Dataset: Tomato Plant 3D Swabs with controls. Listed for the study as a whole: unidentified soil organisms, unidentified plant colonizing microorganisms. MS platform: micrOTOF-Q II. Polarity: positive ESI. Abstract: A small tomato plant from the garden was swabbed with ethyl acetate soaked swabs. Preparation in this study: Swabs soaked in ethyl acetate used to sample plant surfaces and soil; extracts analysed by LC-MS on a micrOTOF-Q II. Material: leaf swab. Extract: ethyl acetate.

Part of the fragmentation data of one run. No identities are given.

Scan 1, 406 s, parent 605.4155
605.4081 | 100
150.1301 | 9
603.5057 | 7
200.9476 | 6
602.4863 | 3

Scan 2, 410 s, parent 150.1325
150.1291 | 100
135.1051 | 43
134.0961 | 9
136.1077 | 5
120.0814 | 2

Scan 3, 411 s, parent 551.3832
551.3752 | 100
313.1799 | 38
508.3649 | 12
509.3960 | 12
269.1818 | 10
549.3758 | 9
510.3816 | 7
268.1777 | 7
548.4201 | 6
270.2819 | 6
298.3532 | 5
517.4014 | 5

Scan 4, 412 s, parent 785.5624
253.0793 | 100
226.9583 | 78
362.9178 | 75
647.5485 | 67
782.6397 | 64
764.2022 | 51
782.2897 | 51
751.4625 | 47

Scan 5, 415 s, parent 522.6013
329.1919 | 100
483.4001 | 93
137.1308 | 87
520.3798 | 73
481.3761 | 45

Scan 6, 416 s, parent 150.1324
150.1285 | 100
135.1044 | 44
134.0965 | 10
136.1076 | 6

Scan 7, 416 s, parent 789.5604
729.5242 | 100
677.4211 | 83
617.3917 | 77
505.2747 | 68
786.5771 | 66
786.0479 | 53
674.4594 | 42
730.5262 | 40
279.0870 | 39
189.0910 | 37
297.0961 | 30
785.5471 | 29
618.3967 | 27
731.5282 | 22
678.4263 | 20
207.1045 | 19
298.0910 | 19
565.2958 | 19
787.5788 | 17
507.2747 | 14
619.4049 | 13
506.2781 | 13
261.0822 | 13
675.4505 | 13
450.2101 | 12
787.0367 | 12
177.0863 | 11
511.3414 | 11

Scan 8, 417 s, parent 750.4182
709.3745 | 100
710.3807 | 52
711.3726 | 48
693.3425 | 25
695.3483 | 11
712.3856 | 11
694.3462 | 11

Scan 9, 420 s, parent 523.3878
523.3858 | 100
521.4301 | 69
483.3985 | 21
484.4125 | 19
270.3073 | 16
520.4401 | 14

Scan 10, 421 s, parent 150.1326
150.1291 | 100
135.1052 | 48
134.0968 | 10
136.1076 | 6

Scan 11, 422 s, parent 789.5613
279.0895 | 100
729.5246 | 92
617.3938 | 86
505.2802 | 70
730.5397 | 67
297.0964 | 50
786.5782 | 39
677.4235 | 37
787.5864 | 31
709.3773 | 31
618.4205 | 26
262.0807 | 25
261.0746 | 24
280.0893 | 22
298.1038 | 21
393.1567 | 21
731.5408 | 20
233.0827 | 20
678.4241 | 19
150.1280 | 18
674.4474 | 18
786.0699 | 17
785.5569 | 15
235.0960 | 13
135.1080 | 13
207.1022 | 11
449.2274 | 11
348.1827 | 11

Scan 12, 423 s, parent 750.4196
709.3785 | 100
710.3788 | 58
711.3763 | 47
693.3461 | 28
712.3770 | 17
694.3555 | 14
695.3461 | 11
696.3356 | 6
653.3082 | 5
631.4286 | 5
333.0653 | 4

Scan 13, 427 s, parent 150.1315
150.1295 | 100
135.1050 | 41
134.0972 | 8
136.1077 | 6
120.0813 | 2

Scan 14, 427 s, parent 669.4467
669.4399 | 100
667.1251 | 17
666.7975 | 14
667.4587 | 10
667.7957 | 5
226.9555 | 2
355.2308 | 2
603.5652 | 2
649.5944 | 2
150.1303 | 1

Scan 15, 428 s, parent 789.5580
789.5514 | 100
297.0995 | 54
729.5234 | 51
279.0909 | 43
617.3976 | 28
233.0845 | 22
280.0895 | 22
618.3952 | 18
730.5333 | 16
677.4332 | 15
298.1060 | 13
505.2768 | 13
417.2989 | 12
392.2698 | 11
234.0821 | 11
678.4284 | 11
261.0802 | 10
787.5956 | 10
567.3049 | 9
262.0724 | 9
319.0714 | 8
506.2790 | 8
785.9518 | 8
251.0945 | 7
731.5366 | 7
786.5811 | 7
788.0314 | 7
787.0456 | 6

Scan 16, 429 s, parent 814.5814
814.5739 | 100
150.1306 | 9
164.1425 | 3
812.6185 | 3
812.0168 | 2
151.1273 | 2
660.8119 | 2
731.2190 | 2

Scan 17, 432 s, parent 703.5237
591.3796 | 100
479.2602 | 48
592.3928 | 44
226.9555 | 22
480.2623 | 12
593.3874 | 10
158.9645 | 9
349.1272 | 7
367.1364 | 7
560.6289 | 7
508.3719 | 7
645.3514 | 6
700.4161 | 6
701.5117 | 6
647.4508 | 5
633.5008 | 4

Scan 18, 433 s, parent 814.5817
814.5720 | 100
150.1277 | 16
811.5678 | 3
226.9559 | 3
151.1288 | 3
212.1232 | 3
708.5410 | 3
812.6086 | 3

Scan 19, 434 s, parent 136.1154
136.1133 | 100
121.0881 | 39
122.0913 | 7
120.0711 | 4
134.0988 | 4

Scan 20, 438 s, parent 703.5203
703.5123 | 100
591.3867 | 35
479.2642 | 13
592.3874 | 11
480.2621 | 4
593.3900 | 3
367.1329 | 3
461.2509 | 2
665.4587 | 2
434.2846 | 2
226.9540 | 2
647.4405 | 2
286.1438 | 2
158.9654 | 1

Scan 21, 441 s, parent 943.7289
943.7184 | 100
831.5945 | 25
719.4775 | 14
607.3484 | 13
832.6100 | 11
608.3455 | 9
701.4555 | 8
720.4762 | 7
702.4650 | 6
589.3329 | 5
495.2231 | 4
833.5932 | 4
941.7158 | 4
365.0810 | 4
226.9639 | 3
430.2530 | 3
616.3895 | 3
940.1600 | 3
591.3472 | 2
700.4982 | 2
158.9660 | 2
830.6086 | 2
703.4671 | 2
940.7482 | 2

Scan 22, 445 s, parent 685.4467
685.4386 | 100

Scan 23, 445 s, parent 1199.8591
537.3956 | 100
685.4348 | 42
538.3972 | 28
686.4367 | 16
539.3948 | 7

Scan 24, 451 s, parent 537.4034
282.2809 | 100
535.3900 | 60

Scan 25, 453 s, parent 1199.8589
537.3928 | 100
685.4338 | 49
538.3981 | 38
686.4348 | 26
687.4337 | 8
539.3912 | 8

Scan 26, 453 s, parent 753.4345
685.4319 | 100
686.4345 | 51
687.4430 | 10

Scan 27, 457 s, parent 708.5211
495.2648 | 100
551.3234 | 77
439.1941 | 55
607.3884 | 45
496.2672 | 34
552.3227 | 28
608.3914 | 22
383.1391 | 20
440.1965 | 19
553.3229 | 11
687.4634 | 11
150.1300 | 9
663.4445 | 9
497.2680 | 7
630.4111 | 7
342.2257 | 7
327.0756 | 6
664.4592 | 6
640.4755 | 4
688.4630 | 4

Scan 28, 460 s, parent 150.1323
150.1293 | 100
135.1055 | 40
134.0974 | 9
136.1077 | 4
120.0814 | 2

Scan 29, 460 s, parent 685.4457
685.4359 | 100

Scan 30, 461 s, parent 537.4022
537.3983 | 100
255.2348 | 4
535.3828 | 4
200.9682 | 3

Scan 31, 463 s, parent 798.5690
136.1139 | 100
685.4197 | 12
796.6030 | 11
137.1164 | 8
620.8309 | 7
216.9259 | 5
121.0916 | 4

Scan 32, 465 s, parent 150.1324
150.1298 | 100
135.1061 | 48
134.0983 | 9
136.1080 | 5

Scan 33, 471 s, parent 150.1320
150.1294 | 100
135.1050 | 41
134.0967 | 11
136.1077 | 5
120.0815 | 2

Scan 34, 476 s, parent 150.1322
150.1287 | 100
135.1049 | 42
134.0958 | 10
136.1075 | 5

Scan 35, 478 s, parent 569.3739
158.9677 | 100
567.4630 | 93
226.9517 | 72
566.4952 | 65
310.2950 | 63
525.4512 | 57

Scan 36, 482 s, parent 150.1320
150.1291 | 100
135.1049 | 42
134.0962 | 10
136.1075 | 5
120.0836 | 2

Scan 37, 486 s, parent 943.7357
831.5926 | 100
607.3463 | 95
719.4620 | 79
832.5997 | 75
720.4691 | 52
701.4371 | 35
589.3361 | 33
608.3402 | 33
495.2215 | 30
702.4577 | 23
477.2000 | 20
721.4842 | 19
833.5942 | 19
226.9519 | 16
478.1964 | 16
383.0937 | 14
535.4542 | 14
150.1298 | 13
496.2236 | 13
740.1374 | 13
200.9511 | 10
788.6036 | 10
940.6580 | 10
609.3597 | 9

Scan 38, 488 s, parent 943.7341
943.7213 | 100
831.5902 | 32
719.4647 | 31
832.5989 | 18
607.3462 | 14
495.2131 | 12
589.3367 | 10
720.4697 | 10
608.3351 | 9
833.5967 | 8
477.2033 | 8
496.2156 | 6
786.7175 | 4
701.4458 | 4
158.9617 | 4
478.2041 | 3
702.4533 | 3
561.3755 | 2

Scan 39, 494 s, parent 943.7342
943.7226 | 100
831.5934 | 29
719.4727 | 20
607.3478 | 18
832.6004 | 14
720.4709 | 8
608.3455 | 7
495.2143 | 7
477.2115 | 5
833.5976 | 5
365.0840 | 5
701.4822 | 5
941.7147 | 4
589.3323 | 4
702.4671 | 3
789.0287 | 3
721.4706 | 2
834.5955 | 2
496.2320 | 2
478.2154 | 2
609.3329 | 2

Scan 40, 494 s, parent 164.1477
164.1450 | 100
135.1063 | 51
134.0974 | 20
150.1227 | 8
149.1226 | 5

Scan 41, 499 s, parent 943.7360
831.5938 | 100
719.4736 | 87
607.3498 | 63
832.5989 | 47
608.3615 | 33
720.4756 | 27
589.3414 | 25
495.2270 | 19
833.6102 | 18
701.4576 | 16
814.2794 | 13
591.3419 | 11
941.7067 | 11
702.4635 | 10
590.3343 | 10
158.9666 | 9
561.3436 | 8
721.4748 | 8

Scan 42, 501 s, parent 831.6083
831.5995 | 100
150.1301 | 59
719.4573 | 35
720.4755 | 19
151.1244 | 14
285.1059 | 13
391.2783 | 10
533.1120 | 8
607.3326 | 8
608.3462 | 8
659.4427 | 7
663.4119 | 6
828.5122 | 6
495.2398 | 5

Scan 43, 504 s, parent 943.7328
943.7198 | 100
831.5986 | 27
719.4766 | 21
607.3455 | 18
832.6013 | 13
720.4683 | 9
477.2100 | 9
608.3387 | 9
702.4588 | 8
589.3397 | 7
495.2135 | 6
701.4640 | 5
833.6031 | 4
686.1547 | 4
899.9683 | 4
590.3404 | 3
940.6193 | 3
721.4858 | 2

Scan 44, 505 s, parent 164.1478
164.1448 | 100
135.1053 | 40
120.0806 | 6
149.1230 | 5

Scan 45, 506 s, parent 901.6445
901.6329 | 100
362.9317 | 8
831.6041 | 7
472.9102 | 5
420.8757 | 3
899.6306 | 3

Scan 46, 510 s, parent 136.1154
136.1141 | 100
121.0899 | 47
120.0815 | 12
122.0984 | 5

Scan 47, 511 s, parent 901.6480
490.9218 | 100
362.9242 | 90
831.6075 | 85
214.0967 | 79
498.8980 | 60

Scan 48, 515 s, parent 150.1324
150.1293 | 100
135.1057 | 44
134.0974 | 9
136.1087 | 7
120.0812 | 2

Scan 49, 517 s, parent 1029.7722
1029.7612 | 100
351.1077 | 47
857.6144 | 33
969.7389 | 31
970.7391 | 29
334.0953 | 29
745.4798 | 27
362.9204 | 20
287.0953 | 20
633.3710 | 18
521.2425 | 17
226.9503 | 16
259.0996 | 16
917.6270 | 16
1026.7881 | 14
269.0852 | 14
634.3591 | 14
216.9263 | 13
418.1812 | 12
858.6206 | 12
1027.7833 | 11
158.9659 | 10
288.0981 | 10
727.4859 | 10
352.1206 | 10
353.1268 | 10
315.0884 | 10
242.0988 | 9

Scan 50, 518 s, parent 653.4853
653.4813 | 100
226.9580 | 14
150.1262 | 9
401.1906 | 9
616.5044 | 6
650.4840 | 5
649.4735 | 5
158.9610 | 5
651.4834 | 4
200.9530 | 4

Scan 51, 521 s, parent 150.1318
150.1290 | 100
135.1053 | 43
134.0974 | 11
136.1078 | 6
